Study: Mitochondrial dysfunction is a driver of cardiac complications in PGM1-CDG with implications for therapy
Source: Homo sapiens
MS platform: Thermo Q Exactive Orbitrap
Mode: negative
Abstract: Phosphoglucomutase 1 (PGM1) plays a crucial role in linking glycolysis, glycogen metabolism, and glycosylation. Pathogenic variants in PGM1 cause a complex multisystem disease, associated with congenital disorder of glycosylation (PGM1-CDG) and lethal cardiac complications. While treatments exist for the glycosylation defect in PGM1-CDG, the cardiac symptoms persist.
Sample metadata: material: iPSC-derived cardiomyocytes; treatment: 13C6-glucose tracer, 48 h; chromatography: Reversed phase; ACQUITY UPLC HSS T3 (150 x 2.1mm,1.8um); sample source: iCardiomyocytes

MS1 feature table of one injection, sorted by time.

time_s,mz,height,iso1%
65,517.091,6.0e5,-
65,599.094,5.7e5,-
65,681.096,5.1e5,25
65,435.087,5.0e5,-
66,255.107,3.2e6,9
66,337.110,1.4e6,11
68,236.065,7.0e5,-
68,212.075,1.1e7,-
69,154.062,1.5e6,8
69,299.006,9.7e5,-
70,217.003,2.4e6,-
70,480.985,7.6e5,-
71,496.959,5.1e5,-
71,142.975,6.0e5,-
73,212.075,1.1e7,-
76,141.014,1.0e6,-
83,142.020,7.6e6,-
83,232.975,1.1e6,-
83,127.001,6.9e6,-
83,158.939,7.0e5,-
84,317.976,3.2e6,9
84,398.982,8.7e5,-
85,316.978,1.3e6,7
85,141.020,9.0e5,-
86,185.076,3.9e6,-
87,145.062,7.0e6,-
87,220.119,1.4e6,9
87,131.046,1.5e7,-
87,238.031,1.1e6,-
87,321.079,8.7e5,-
87,327.100,8.5e5,-
87,320.033,7.7e5,-
87,377.055,6.7e5,-
87,141.020,5.8e5,-
87,391.070,5.5e5,-
88,213.049,7.7e6,8
88,156.028,6.1e6,6
88,244.094,2.7e6,-
88,74.025,2.6e6,-
88,158.035,2.1e6,-
88,186.038,1.9e6,-
88,225.061,1.9e6,-
88,231.081,1.8e6,-
88,295.052,1.6e6,-
88,309.067,1.4e6,12
88,243.042,1.3e6,17
88,161.046,1.0e6,-
88,189.048,7.1e5,-
88,229.023,5.9e5,-
88,187.042,5.3e5,-
88,242.087,5.1e5,-
88,172.002,4.5e5,-
89,254.088,4.7e6,11
89,260.108,4.7e6,7
89,228.060,1.8e6,-
89,262.115,1.7e6,-
89,201.049,7.4e5,-
89,171.039,6.2e5,-
89,230.067,6.2e5,-
89,310.063,5.1e5,-
89,173.045,4.7e5,-
89,367.084,4.6e5,-
89,311.109,4.4e6,9
89,285.081,3.2e6,7
89,74.025,3.1e6,-
89,284.098,2.5e6,-
89,242.076,2.2e6,10
89,105.039,2.1e6,-
89,258.070,1.8e6,27
89,76.031,1.6e6,-
89,287.108,1.0e6,-
89,260.998,9.9e5,-
89,285.102,9.1e5,-
89,244.082,8.5e5,-
89,381.100,8.2e5,31
89,261.080,6.8e5,-
89,453.132,6.7e5,-
89,188.064,6.2e5,-
89,324.078,5.4e5,-
90,91.050,1.3e7,-
90,130.051,1.2e7,-
90,299.097,1.1e7,10
90,325.124,9.0e6,12
90,127.051,8.5e6,7
90,104.035,6.9e6,-
90,113.036,4.9e6,5
90,128.035,4.6e6,8
90,107.045,3.6e6,-
90,272.086,3.5e6,30
90,114.020,3.0e6,-
90,271.113,2.5e6,9
90,467.148,2.0e6,15
90,277.115,1.7e6,11
90,315.071,1.6e6,-
90,275.096,1.4e6,-
90,319.126,1.4e6,-
90,106.042,1.3e6,-
90,316.116,1.3e6,14
90,243.039,1.1e6,-
90,245.086,1.0e6,-
90,483.122,7.4e5,-
90,111.020,6.3e5,-
90,95.025,5.0e5,-
90,288.060,4.7e5,-
90,146.065,1.3e7,9
90,227.065,9.8e6,7
90,118.051,8.9e6,-
90,290.118,5.8e6,31
90,173.053,3.6e6,-
90,291.130,3.6e6,14
90,259.101,3.5e6,6
90,329.086,2.6e6,13
90,214.049,2.4e6,6
90,481.164,2.0e6,19
90,217.058,1.5e6,-
90,149.075,1.2e6,-
90,405.174,9.6e5,-
90,395.115,7.6e5,-
90,497.138,7.5e5,-
90,402.164,7.5e5,-
90,125.036,5.6e5,-
90,341.103,5.5e5,-
90,289.115,5.5e5,-
90,150.079,4.8e5,-
91,330.141,3.3e6,-
91,298.101,2.5e6,12
91,88.040,1.8e6,13
91,310.114,1.3e6,-
91,327.140,1.3e6,-
91,90.047,7.4e5,-
91,205.090,5.7e5,-
91,284.086,5.3e5,-
91,273.129,5.3e5,-
91,244.090,5.0e5,-
91,275.075,4.5e5,-
91,170.044,4.4e5,-
91,277.133,1.1e7,-
91,316.134,1.0e7,5
91,286.101,4.1e6,9
91,298.114,3.0e6,10
91,212.054,2.0e6,-
91,300.129,1.6e6,-
91,274.124,1.5e6,14
91,276.130,1.4e6,-
91,271.091,7.1e5,-
91,232.090,7.1e5,-
91,315.131,6.9e5,-
91,302.075,6.4e5,-
92,181.072,3.8e6,5
92,92.035,3.5e6,-
92,118.041,3.5e6,-
92,154.062,2.9e6,6
92,303.130,2.7e6,-
92,200.054,2.5e6,8
92,184.073,2.2e6,-
92,167.066,2.2e6,-
92,123.048,2.1e6,-
92,371.159,1.7e6,-
92,187.092,1.7e6,-
92,149.055,1.4e6,-
92,74.024,1.0e6,-
92,327.100,9.5e5,-
92,259.091,8.1e5,-
92,306.149,6.3e5,-
92,136.052,4.7e5,-
93,499.218,9.8e5,-
93,164.039,5.9e5,-
94,413.170,1.7e6,-
94,353.148,7.8e5,-
94,261.092,6.0e5,-
94,401.130,4.4e5,-
94,130.062,1.5e6,-
94,316.145,9.4e5,-
96,300.139,4.5e6,7
96,294.119,1.5e6,13
96,196.059,1.3e6,-
96,249.978,1.2e6,-
96,117.066,9.5e5,-
96,118.070,8.3e5,-
96,291.015,5.3e5,-
97,220.119,6.5e5,-
97,250.984,4.5e5,-
98,156.013,2.6e6,-
98,262.000,5.7e5,-
98,277.087,7.0e5,-
98,268.010,4.9e5,-
99,127.051,5.8e6,-
99,306.166,4.5e5,-
100,224.070,9.8e5,-
100,115.921,9.5e6,-
100,239.016,4.9e6,8
100,223.050,5.3e5,-
100,480.102,4.8e5,-
101,317.129,1.0e7,5
101,221.060,6.2e6,17
101,127.051,6.1e6,-
101,325.124,5.6e6,12
101,214.049,2.5e6,7
101,311.109,2.1e6,12
101,330.141,2.1e6,-
